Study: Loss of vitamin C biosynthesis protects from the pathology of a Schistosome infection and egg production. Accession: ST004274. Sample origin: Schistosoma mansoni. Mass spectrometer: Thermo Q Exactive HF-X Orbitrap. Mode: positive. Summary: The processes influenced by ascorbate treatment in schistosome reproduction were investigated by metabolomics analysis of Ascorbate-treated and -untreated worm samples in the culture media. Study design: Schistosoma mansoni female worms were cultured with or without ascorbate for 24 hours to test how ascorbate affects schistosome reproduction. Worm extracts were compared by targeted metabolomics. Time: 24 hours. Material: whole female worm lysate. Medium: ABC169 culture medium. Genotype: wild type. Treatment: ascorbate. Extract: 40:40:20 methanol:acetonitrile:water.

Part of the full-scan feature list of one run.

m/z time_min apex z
804.307 8.64 5.3e4 -
204.134 8.66 1.7e6 1
292.113 8.66 7.4e5 -
223.074 8.66 7.2e5 -
111.074 8.66 2.9e5 -
219.133 8.66 2.1e5 -
252.072 8.66 1.6e5 -
247.139 8.66 1.6e5 -
158.081 8.66 1.5e5 -
314.094 8.66 1.4e5 -
729.613 8.66 1.4e5 -
248.058 8.66 1.1e5 -
729.866 8.66 8.8e4 -
82.065 8.66 8.2e4 -
415.137 8.66 8.0e4 -
259.112 8.66 7.4e4 -
568.219 8.66 5.1e4 -
542.067 8.66 4.6e4 -
314.074 8.68 3.5e5 -
298.100 8.68 2.8e5 -
261.030 8.68 1.2e5 -
675.214 8.68 1.1e5 -
376.181 8.68 6.7e4 -
284.084 8.70 4.8e5 -
88.021 8.70 2.0e5 -
156.072 8.70 1.5e5 -
156.065 8.70 7.9e4 -
167.048 8.70 7.7e4 -
333.176 8.70 7.2e4 -
276.155 8.72 1.8e6 1
262.103 8.72 1.1e6 -
338.613 8.72 5.8e5 2
300.058 8.72 4.0e5 -
157.073 8.72 1.8e5 -
510.159 8.72 1.6e5 -
245.056 8.72 1.6e5 -
156.082 8.72 1.4e5 -
255.584 8.72 1.2e5 -
147.113 8.72 9.0e4 -
270.069 8.72 8.0e4 -
